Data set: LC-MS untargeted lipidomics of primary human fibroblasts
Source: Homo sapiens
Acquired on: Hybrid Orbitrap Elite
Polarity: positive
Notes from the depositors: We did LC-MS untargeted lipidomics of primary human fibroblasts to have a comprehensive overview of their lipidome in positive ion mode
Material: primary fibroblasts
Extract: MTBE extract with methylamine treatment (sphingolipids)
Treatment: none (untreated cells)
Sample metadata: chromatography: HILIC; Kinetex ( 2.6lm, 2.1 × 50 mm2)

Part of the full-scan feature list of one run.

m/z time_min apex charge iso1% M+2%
374.290 6.62 5.4e3 - - -
241.180 6.62 5.0e3 - - -
310.222 6.63 9.3e3 - - -
230.175 6.63 6.1e3 - - -
500.358 6.63 5.2e3 - - -
908.257 6.63 4.9e3 - - -
470.347 6.63 4.7e3 - - -
238.217 6.64 4.3e3 - - -
250.217 6.64 3.4e3 - - -
235.000 6.66 6.4e3 - - -
249.170 6.66 5.2e3 - - -
332.999 6.66 5.1e3 - - -
408.368 6.66 4.6e3 - - -
213.124 6.66 3.9e3 - - -
466.329 6.67 1.1e4 - - -
556.442 6.67 5.4e3 - - -
430.389 6.67 4.7e3 - - -
237.233 6.67 4.6e3 - - -
368.243 6.67 4.3e3 - - -
237.185 6.67 4.3e3 - - -
600.468 6.68 5.0e3 - - -
476.306 6.68 4.1e3 - - -
400.342 6.68 3.8e3 - - -
223.154 6.70 7.8e3 - - -
248.237 6.70 6.6e3 - - -
313.237 6.70 4.2e3 - - -
384.347 6.70 3.6e3 - - -
202.107 6.70 2.3e3 - - -
406.202 6.71 1.7e4 1 40 -
346.137 6.71 1.0e4 - - -
566.454 6.71 8.5e3 - - -
512.394 6.71 4.9e3 - - -
513.836 6.71 4.1e3 - - -
332.280 6.71 4.0e3 - - -
360.363 6.71 3.9e3 - - -
252.217 6.71 3.5e3 - - -
427.378 6.73 6.6e3 - - -
282.228 6.73 6.4e3 - - -
296.259 6.73 5.7e3 - - -
907.259 6.73 4.5e3 - - -
291.253 6.73 4.3e3 - - -
369.125 6.74 6.7e3 - - -
223.989 6.74 5.1e3 - - -
279.232 6.74 5.0e3 - - -
308.243 6.74 4.9e3 - - -
301.060 6.74 4.5e3 - - -
310.231 6.75 7.0e3 - - -
224.186 6.75 6.5e3 - - -
284.331 6.75 6.1e3 - - -
352.306 6.75 5.5e3 - - -
452.313 6.75 5.5e3 - - -
300.897 6.75 4.5e3 - - -
520.332 6.75 3.8e3 - - -
224.128 6.77 1.5e4 - - -
315.178 6.77 1.2e4 - - -
310.259 6.77 5.2e3 - - -
331.169 6.77 4.7e3 - - -
215.080 6.78 6.6e3 - - -
356.192 6.78 5.1e3 - - -
295.231 6.78 5.0e3 - - -
269.211 6.79 8.8e3 - - -
834.238 6.79 8.7e3 - - -
284.207 6.79 6.1e3 - - -
238.202 6.79 4.6e3 - - -
309.063 6.81 9.7e3 - - -
347.183 6.81 7.7e3 - - -
228.269 6.81 7.3e3 - - -
261.131 6.81 6.9e3 - - -
259.152 6.81 6.8e3 - - -
526.431 6.81 5.5e3 - - -
600.468 6.81 4.7e3 - - -
613.555 6.81 4.5e3 - - -
407.056 6.82 7.5e3 - - -
209.139 6.82 6.7e3 - - -
610.577 6.82 6.5e3 - - -
341.924 6.82 4.4e3 - - -
313.237 6.82 3.5e3 - - -
304.176 6.82 3.4e3 - - -
328.892 6.84 8.7e3 - - -
639.611 6.85 8.4e3 - - -
249.170 6.85 4.2e3 - - -
538.423 6.85 4.2e3 - - -
385.295 6.85 3.9e3 - - -
287.078 6.86 1.1e4 - - -
271.227 6.86 4.2e3 - - -
269.248 6.86 3.5e3 - - -
207.159 6.88 1.4e4 - - -
297.243 6.88 7.5e3 - - -
396.314 6.88 5.5e3 - - -
289.274 6.89 8.3e3 - - -
337.212 6.89 7.9e3 - - -
368.243 6.89 3.7e3 - - -
274.171 6.90 5.8e3 - - -
232.170 6.90 4.4e3 - - -
226.153 6.92 1.1e4 - - -
710.519 6.92 6.9e3 - - -
241.180 6.92 4.8e3 - - -
312.133 6.92 4.8e3 - - -
338.150 6.93 1.2e4 - - -
400.097 6.93 8.8e3 - - -
542.368 6.93 6.3e3 - - -
333.167 6.93 5.3e3 - - -
378.358 6.93 4.4e3 - - -
738.550 6.93 4.2e3 - - -
373.220 6.95 2.3e4 - - -
389.251 6.95 1.8e4 - - -
416.232 6.95 1.4e4 - - -
259.152 6.95 1.0e4 - - -
338.254 6.95 5.6e3 - - -
297.114 6.95 5.5e3 - - -
270.208 6.95 5.3e3 - - -
1021.993 6.95 4.9e3 - - -
351.238 6.95 4.3e3 - - -
413.337 6.95 4.3e3 - - -
249.206 6.96 1.2e4 - - -
437.345 6.96 9.0e3 - - -
332.280 6.96 4.5e3 - - -
540.389 6.96 4.4e3 - - -
432.280 6.96 3.8e3 - - -
285.096 6.97 1.7e4 - - -
405.225 6.97 7.8e3 - - -
216.038 6.97 7.1e3 - - -
349.003 6.97 7.0e3 - - -
326.378 6.97 6.9e3 - - -
338.217 6.97 4.4e3 - - -
429.332 6.97 4.1e3 - - -
248.237 6.97 3.8e3 - - -
214.040 6.99 1.3e4 - - -
306.135 6.99 5.2e3 - - -
792.606 7.00 9.2e3 - - -
324.275 7.00 7.7e3 - - -
301.162 7.00 7.6e3 - - -
261.131 7.00 6.8e3 - - -
341.269 7.00 4.7e3 - - -
496.420 7.01 7.2e3 - - -
479.392 7.01 7.2e3 - - -
225.196 7.01 6.7e3 - - -
570.400 7.01 6.2e3 - - -
210.185 7.01 5.7e3 - - -
283.175 7.01 4.9e3 - - -
389.269 7.01 4.8e3 - - -
282.228 7.01 4.3e3 - - -
299.222 7.01 4.3e3 - - -
284.171 7.01 4.2e3 - - -
486.379 7.03 1.1e4 - - -
338.233 7.03 9.8e3 - - -
280.163 7.03 8.4e3 - - -
402.094 7.03 8.3e3 - - -
252.189 7.03 8.2e3 - - -
322.259 7.03 6.9e3 - - -
456.332 7.03 6.5e3 - - -
346.032 7.03 5.7e3 - - -
304.176 7.03 2.9e3 - - -
443.356 7.04 7.4e3 - - -
244.191 7.04 4.5e3 - - -
413.266 7.04 4.5e3 - - -
340.269 7.04 4.2e3 - - -
282.279 7.05 6.6e3 - - -
834.238 7.05 6.2e3 - - -
516.352 7.05 5.0e3 - - -
335.279 7.05 4.3e3 - - -
478.352 7.07 7.5e3 - - -
295.227 7.07 6.3e3 - - -
499.374 7.07 5.7e3 - - -
371.290 7.07 5.6e3 - - -
295.231 7.07 4.8e3 - - -
372.274 7.07 4.6e3 - - -
331.169 7.07 3.6e3 - - -
233.065 7.08 2.0e4 - - -
463.316 7.08 1.3e4 - - -
296.243 7.08 9.6e3 - - -
310.231 7.08 7.6e3 - - -
402.285 7.08 6.0e3 - - -
228.269 7.08 5.3e3 - - -
367.269 7.08 4.9e3 - - -
540.389 7.08 4.5e3 - - -
685.203 7.10 9.0e3 - - -
326.378 7.10 6.2e3 - - -
852.801 7.10 4.1e3 - - -
328.197 7.10 3.8e3 - - -
363.293 7.11 1.0e4 - - -
530.368 7.11 7.6e3 - - -
707.491 7.11 6.3e3 - - -
383.279 7.11 5.0e3 - - -
499.382 7.11 4.3e3 - - -
426.358 7.11 4.0e3 - - -
364.342 7.12 7.7e3 - - -
556.384 7.12 6.3e3 - - -
751.562 7.12 5.6e3 - - -
488.358 7.12 5.5e3 - - -
497.358 7.12 5.5e3 - - -
296.259 7.12 5.3e3 - - -
232.170 7.12 4.6e3 - - -
471.342 7.12 4.1e3 - - -
332.280 7.12 4.0e3 - - -
494.811 7.14 8.0e3 - - -
738.550 7.14 6.4e3 - - -
514.410 7.14 6.1e3 - - -
221.075 7.14 5.4e3 - - -
304.300 7.14 4.9e3 - - -
